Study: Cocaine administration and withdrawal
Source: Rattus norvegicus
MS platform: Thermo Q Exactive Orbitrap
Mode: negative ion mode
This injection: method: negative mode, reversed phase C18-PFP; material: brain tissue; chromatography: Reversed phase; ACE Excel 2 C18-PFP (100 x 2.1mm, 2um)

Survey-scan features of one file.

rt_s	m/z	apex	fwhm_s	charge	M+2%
96	301.2	6.5e3	2	-	-
96	134.0	5.8e3	2	-	-
97	393.0	1.9e4	2	-	-
97	435.1	1.3e4	3	1	-
97	256.2	9.8e3	3	-	-
97	341.1	8.3e3	2	-	-
97	709.1	6.4e3	2	-	-
97	231.1	6.3e3	3	-	-
97	612.0	6.2e3	4	-	-
97	419.2	1.5e4	2	-	-
97	245.0	1.3e4	2	-	-
97	162.0	5.6e3	4	-	-
98	590.2	1.2e4	2	-	-
98	291.2	9.1e3	2	1	-
98	325.2	6.8e3	6	-	-
98	230.1	5.7e3	2	-	-
98	677.3	1.2e4	2	1	29
98	542.3	1.0e4	2	1	-
98	442.1	7.7e3	2	1	-
98	581.3	7.1e3	2	-	-
98	386.3	6.4e3	3	-	-
98	213.1	6.0e3	7	-	-
99	210.1	3.8e4	2	1	-
99	164.1	2.6e4	2	-	-
99	316.1	2.0e4	2	1	-
99	274.2	7.9e3	2	1	-
99	650.2	1.3e4	2	1	-
99	192.1	8.7e3	2	-	-
99	489.2	8.4e3	4	1	-
99	247.1	6.5e3	2	1	-
100	269.0	1.5e4	2	-	-
100	464.1	1.1e4	2	1	-
100	137.0	8.6e3	4	-	-
100	418.2	8.1e3	2	-	-
100	176.0	2.7e4	4	1	8
100	933.4	2.6e4	2	1	-
100	266.2	1.4e4	2	-	-
100	520.0	1.0e4	2	-	-
101	160.0	3.6e4	2	1	-
101	227.1	2.1e4	2	-	-
101	259.1	2.0e4	2	-	-
101	475.2	1.3e4	3	-	-
101	350.2	9.1e3	2	-	-
101	346.2	8.3e3	4	1	-
101	395.1	3.5e4	2	1	-
101	488.2	2.3e4	5	-	-
101	635.3	1.1e4	3	1	23
101	175.1	8.5e3	4	-	-
101	394.3	7.2e3	3	-	-
101	263.1	6.2e3	2	-	-
101	739.0	5.9e3	2	-	-
101	371.2	3.0e4	2	1	-
101	314.1	2.1e4	3	-	-
101	229.2	1.4e4	2	-	-
101	244.2	7.8e3	3	-	-
101	467.2	6.0e3	2	-	-
102	477.0	3.4e4	2	1	-
102	194.1	2.8e4	2	1	-
102	331.2	1.6e4	2	1	-
102	497.0	7.7e3	2	1	-
102	553.0	6.7e3	3	-	-
102	125.0	5.9e3	2	-	-
102	257.2	1.9e4	2	-	-
102	256.2	1.4e4	4	-	-
103	854.2	3.1e4	2	1	20
103	258.1	2.6e4	2	-	-
103	499.2	1.7e4	2	-	-
103	281.2	9.1e3	4	-	-
103	400.1	3.9e4	2	1	-
103	288.1	3.3e4	2	1	-
103	410.2	2.5e4	2	1	-
104	362.2	3.6e4	2	1	-
104	469.2	8.6e3	2	1	-
104	383.1	2.1e4	2	1	18
104	630.0	9.9e3	2	1	-
104	286.1	7.4e3	2	-	-
104	651.2	5.7e3	3	1	-
105	557.1	1.7e4	2	1	-
105	547.0	1.7e4	2	1	23
105	208.1	1.3e4	4	-	-
105	692.1	1.2e4	4	1	-
105	396.2	1.1e4	2	-	-
105	546.4	9.2e3	2	-	-
105	160.0	6.9e3	2	-	-
105	479.1	5.6e3	2	-	-
105	370.2	2.7e4	3	1	-
105	365.1	1.9e4	2	-	-
105	559.2	1.1e4	2	-	-
105	694.0	1.1e4	2	-	-
106	313.1	3.0e4	2	-	-
106	560.1	2.1e4	2	1	22
106	582.2	1.0e4	2	1	-
106	620.1	8.0e3	2	1	-
106	220.1	8.0e3	2	-	-
106	206.0	1.4e4	2	-	-
106	352.1	1.0e4	2	-	-
106	436.2	6.7e3	3	-	-
106	719.1	5.6e3	3	-	-
107	661.9	2.1e4	4	1	-
107	200.2	1.7e4	2	-	-
